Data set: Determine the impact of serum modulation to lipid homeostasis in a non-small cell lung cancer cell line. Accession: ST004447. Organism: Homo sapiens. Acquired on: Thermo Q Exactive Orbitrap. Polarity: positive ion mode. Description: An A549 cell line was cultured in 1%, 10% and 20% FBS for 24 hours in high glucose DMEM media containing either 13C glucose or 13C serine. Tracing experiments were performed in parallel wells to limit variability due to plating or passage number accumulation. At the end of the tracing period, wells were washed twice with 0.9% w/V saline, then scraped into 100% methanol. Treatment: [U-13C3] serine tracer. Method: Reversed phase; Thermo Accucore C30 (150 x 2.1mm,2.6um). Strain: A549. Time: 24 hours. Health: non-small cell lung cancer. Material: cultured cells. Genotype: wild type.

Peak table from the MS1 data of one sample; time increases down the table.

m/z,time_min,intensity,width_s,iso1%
726.660,22.20,9.4e4,21,-
761.657,22.20,9.1e4,5,-
840.707,22.20,6.4e5,6,61
871.678,22.20,1.8e5,9,42
887.729,22.21,1.2e5,32,-
733.555,22.22,9.3e4,5,-
856.719,22.22,9.3e4,25,-
633.629,22.24,1.7e5,23,-
969.773,22.28,4.7e5,15,52
724.717,22.29,1.1e5,8,-
680.691,22.29,9.6e4,8,-
860.710,22.29,9.3e4,26,-
897.693,22.30,1.4e5,11,-
743.695,22.30,8.6e4,3,-
919.758,22.31,2.8e5,22,-
742.692,22.31,1.1e5,5,-
768.707,22.32,1.9e5,11,55
886.726,22.34,2.0e5,26,-
1396.885,22.36,1.4e5,5,137
1020.801,22.36,1.2e5,11,68
533.528,22.38,1.2e5,29,45
582.563,22.39,2.6e5,291,-
982.784,22.42,8.8e4,20,77
565.538,22.43,3.5e5,145,-
614.572,22.44,9.1e4,63,-
842.723,22.45,3.2e5,8,69
451.414,22.45,1.2e5,6,-
724.681,22.46,7.4e5,6,48
750.697,22.46,7.0e5,6,52
729.636,22.46,2.4e5,6,52
755.652,22.46,2.4e5,6,49
566.541,22.47,1.4e5,92,-
880.740,22.48,2.2e5,9,-
745.707,22.49,3.5e5,6,49
973.724,22.50,3.8e5,6,69
999.740,22.50,3.6e5,6,70
1015.714,22.50,1.3e5,6,90
907.757,22.51,1.8e5,11,-
881.743,22.51,1.6e5,7,-
989.698,22.51,1.5e5,5,62
771.646,22.51,1.1e5,9,-
766.691,22.52,6.4e5,9,51
797.662,22.54,1.3e5,12,-
918.755,22.55,4.3e5,21,-
906.754,22.55,2.6e5,11,-
794.718,22.55,1.2e5,23,-
746.634,22.55,8.5e4,7,-
926.757,22.56,2.3e5,31,57
617.547,22.56,1.4e5,8,51
311.294,22.57,1.8e5,8,-
818.723,22.57,5.7e5,19,51
793.711,22.57,4.5e5,12,-
745.632,22.57,1.4e5,10,-
932.769,22.57,1.2e5,15,-
868.739,22.58,5.4e5,18,64
628.374,22.60,9.9e4,5,-
823.678,22.61,9.9e4,18,-
357.147,22.61,8.6e4,102,-
729.636,22.62,2.3e5,10,52
425.398,22.62,1.5e5,6,-
698.665,22.63,6.6e5,7,45
559.557,22.63,1.6e5,20,44
866.780,22.63,1.1e5,12,57
703.620,22.64,2.2e5,6,51
590.606,22.66,1.1e5,32,-
639.630,22.66,8.6e4,13,-
271.115,22.69,9.3e4,169,-
846.752,22.69,8.7e4,8,-
949.724,22.72,1.1e5,8,78
1017.730,22.72,8.5e4,4,91
1001.756,22.73,2.6e5,7,84
999.809,22.73,2.0e5,9,-
958.785,22.73,1.3e5,17,66
975.740,22.74,3.6e5,7,69
874.931,22.75,1.1e5,10,64
991.714,22.76,1.3e5,6,63
806.667,22.77,5.8e5,6,56
813.769,22.77,4.1e5,6,55
902.748,22.77,2.6e5,26,32
856.738,22.77,1.0e5,8,-
910.257,22.77,9.1e4,71,-
788.573,22.77,8.8e4,30,-
923.727,22.77,8.7e4,5,-
884.755,22.77,8.7e4,6,-
784.732,22.78,7.2e5,6,-
926.728,22.78,6.2e5,12,-
500.472,22.78,3.1e5,5,36
942.702,22.78,1.9e5,10,-
789.687,22.78,9.1e4,6,-
889.785,22.78,8.6e4,3,-
925.270,22.78,8.6e4,8,-
589.602,22.79,2.2e5,31,-
1164.286,22.79,1.1e5,79,-
793.710,22.79,1.0e5,12,-
530.311,22.80,9.0e4,149,-
575.501,22.80,8.7e4,11,-
863.690,22.81,7.5e5,6,67
915.683,22.81,4.3e5,9,57
806.722,22.81,3.2e5,14,61
941.698,22.81,2.8e5,12,-
